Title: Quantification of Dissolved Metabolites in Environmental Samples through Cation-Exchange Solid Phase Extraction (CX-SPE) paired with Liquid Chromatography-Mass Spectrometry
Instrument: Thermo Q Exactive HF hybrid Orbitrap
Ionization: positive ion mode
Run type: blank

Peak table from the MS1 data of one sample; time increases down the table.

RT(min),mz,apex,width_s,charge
11.53,160.023,1.5e4,74,-
11.53,67.030,1.5e4,13,-
11.53,101.080,1.4e4,13,-
11.54,133.063,1.9e4,7,-
11.54,148.097,1.6e4,68,-
11.54,68.050,1.5e4,30,-
11.54,304.176,1.5e4,38,-
11.54,233.112,1.4e4,38,-
11.56,232.912,1.4e4,14,-
11.59,102.067,7.0e4,21,-
11.59,130.098,4.0e4,12,-
11.59,116.082,2.9e4,18,-
11.59,89.035,2.1e4,18,-
11.59,153.114,1.8e4,7,-
11.59,195.088,1.5e4,36,-
11.61,141.983,2.2e4,160,-
11.61,86.072,1.5e4,38,-
11.62,146.093,5.3e4,19,-
11.62,139.098,2.1e4,58,-
11.62,153.102,1.6e4,11,-
11.62,128.118,1.4e4,6,-
11.62,374.029,1.4e4,6,-
11.64,194.997,1.9e4,187,-
11.64,399.891,1.7e4,14,-
11.66,164.136,1.5e4,6,-
11.66,186.222,1.4e4,19,-
11.66,180.102,1.4e4,12,-
11.67,105.045,7.9e4,19,-
11.67,82.946,3.4e4,147,-
11.69,148.061,4.1e4,18,-
11.70,178.986,3.7e4,184,-
11.70,536.166,1.5e4,9,-
11.70,122.060,1.5e4,20,-
11.70,256.264,1.4e4,30,-
11.72,90.056,7.8e4,15,-
11.72,200.968,1.6e4,173,-
11.72,302.305,1.4e4,6,-
11.72,317.997,1.4e4,25,-
11.72,316.015,1.4e4,27,-
11.75,76.040,2.7e4,22,-
11.77,153.114,1.7e4,9,-
11.77,170.093,1.4e4,9,-
11.77,149.060,1.4e4,57,-
11.79,102.067,6.0e4,11,-
11.79,169.109,2.0e4,7,-
11.79,165.991,1.8e4,45,-
11.79,99.067,1.7e4,8,-
11.79,141.102,1.5e4,63,-
11.79,340.042,1.4e4,52,-
11.80,103.051,4.0e4,11,-
11.80,213.094,3.4e4,11,-
11.80,116.082,3.3e4,7,-
11.80,89.035,2.2e4,9,-
11.80,155.093,1.8e4,9,-
11.80,128.118,1.7e4,9,-
11.80,397.398,1.6e4,76,-
11.80,74.080,1.6e4,6,-
11.80,127.050,1.5e4,19,-
11.82,162.103,1.4e4,53,-
11.83,222.950,1.5e4,41,-
11.88,365.106,6.9e4,81,-
11.88,131.163,1.8e4,113,-
11.88,296.045,1.8e4,20,-
11.88,407.050,1.6e4,50,-
11.95,294.952,7.6e4,269,-
11.95,140.959,7.2e4,106,-
11.96,278.903,1.1e5,71,-
11.96,106.053,4.1e4,211,-
11.96,180.102,1.5e4,12,-
11.98,134.045,2.4e4,23,-
12.01,176.103,3.5e4,23,-
12.01,198.085,1.7e4,15,-
12.06,335.978,2.0e4,257,-
12.06,399.891,1.5e4,33,-
12.06,158.081,1.4e4,19,-
12.06,474.894,1.4e4,14,-
12.08,300.885,6.6e4,72,-
12.08,400.888,5.5e4,77,-
12.08,378.863,2.7e4,66,-
12.08,336.862,2.2e4,63,-
12.08,279.903,2.2e4,64,-
12.08,276.895,2.1e4,79,-
12.08,304.900,1.6e4,50,-
12.08,452.322,1.6e4,98,-
12.08,280.900,1.5e4,63,-
12.09,80.948,1.0e5,254,-
12.09,218.936,8.7e4,74,-
12.09,105.045,7.1e4,34,-
12.09,587.249,3.5e4,57,-
12.09,360.150,3.2e4,54,-
12.09,133.064,2.1e4,42,-
12.09,230.150,1.9e4,220,-
12.09,360.852,1.5e4,31,-
12.09,478.865,1.4e4,12,-
12.09,175.098,1.4e4,21,-
12.11,382.877,2.9e4,66,-
12.11,338.870,2.5e4,63,-
12.11,396.917,2.1e4,103,-
12.11,181.170,1.4e4,13,-
12.11,121.966,1.4e4,35,-
12.11,438.830,1.4e4,48,-
12.12,356.881,3.9e4,49,-
12.12,232.062,1.8e4,64,-
12.12,217.107,1.4e4,36,-
12.16,107.967,1.5e4,49,-
12.17,322.867,2.5e4,69,-
12.21,201.033,3.2e4,12,-
12.21,401.888,1.8e4,38,-
12.24,102.034,1.6e4,33,-
12.25,116.082,2.4e4,24,-
12.25,152.118,1.5e4,22,-
12.29,164.971,1.5e4,25,-
12.30,369.101,1.5e4,10,-
12.32,292.876,3.2e4,50,-
12.32,226.905,2.8e4,51,-
12.32,120.941,1.7e4,54,-
12.34,587.750,2.0e4,46,-
12.34,133.063,1.9e4,5,-
12.34,74.080,1.4e4,18,-
12.37,240.919,3.4e4,61,-
12.37,318.900,2.2e4,52,-
12.37,67.030,1.4e4,81,-
12.38,262.901,1.7e4,49,-
12.43,296.918,1.9e4,73,-
12.43,232.912,1.6e4,48,-
12.43,239.149,1.4e4,101,-
12.43,204.913,1.4e4,21,-
12.45,340.882,2.9e4,39,-
12.45,186.912,2.4e4,79,-
12.47,402.884,1.9e4,48,-
12.47,180.109,1.8e4,125,-
12.47,397.398,1.6e4,32,-
12.47,230.248,1.4e4,26,-
12.48,102.067,6.9e4,7,-
12.48,130.098,3.2e4,13,-
12.48,146.093,2.3e4,13,-
12.48,152.118,2.1e4,8,-
12.50,137.082,2.1e4,8,-
12.50,184.920,1.8e4,38,-
12.50,290.884,1.7e4,21,-
12.50,369.101,1.6e4,11,-
12.50,210.930,1.4e4,6,-
12.50,467.147,1.4e4,8,-
12.52,114.103,3.3e4,9,-
12.52,141.066,1.9e4,115,-
12.52,170.093,1.8e4,15,-
12.52,127.050,1.7e4,18,-
12.52,128.118,1.6e4,6,-
12.53,146.926,1.7e4,32,-
12.55,332.869,1.8e4,33,-
12.56,105.045,6.5e4,7,-
12.63,457.086,1.9e4,13,-
12.63,164.971,1.7e4,76,-
12.63,150.091,1.4e4,24,-
12.65,483.110,7.5e4,14,-
12.65,437.101,2.6e4,13,-
12.65,89.042,2.5e4,9,-
12.65,421.173,1.6e4,14,-
12.65,434.101,1.6e4,6,-
12.65,140.034,1.4e4,15,-
12.66,588.233,1.1e5,9,-
12.66,435.105,7.3e4,14,-
12.66,461.128,7.0e4,13,-
12.66,393.120,6.9e4,9,-
12.66,337.154,4.8e4,10,-
12.66,543.162,4.1e4,9,-
12.66,213.094,3.1e4,57,-
12.66,398.125,2.7e4,16,-
12.66,374.195,2.7e4,10,-
12.66,126.078,2.6e4,83,-
12.66,731.303,2.2e4,8,-
12.66,505.092,1.9e4,16,-
12.66,527.158,1.8e4,18,-
12.66,375.139,1.7e4,7,-
12.66,184.980,1.6e4,25,-
12.66,165.991,1.5e4,75,-
12.68,521.180,5.8e4,9,-
12.68,378.111,4.9e4,12,-
12.68,379.150,3.6e4,11,-
12.68,400.093,3.4e4,12,-
12.68,333.039,3.4e4,10,-
12.68,355.021,2.7e4,10,-
12.68,571.151,2.7e4,8,-
12.68,251.054,1.9e4,14,-
12.68,217.107,1.5e4,66,-
12.68,252.048,1.5e4,12,-
12.70,311.057,2.9e4,9,-
12.70,204.979,2.5e4,12,-
12.70,296.045,1.9e4,15,-
12.70,202.180,1.7e4,105,-
12.70,149.060,1.4e4,48,-
12.71,228.998,1.0e5,14,-
12.71,127.025,8.6e4,12,-
12.71,195.013,1.7e4,12,-
12.71,422.074,1.5e4,12,-
12.73,216.995,1.0e5,15,-
12.73,105.045,6.2e4,15,-
12.73,246.964,2.9e4,14,-
12.73,172.024,2.4e4,9,-
12.73,286.956,1.7e4,11,-
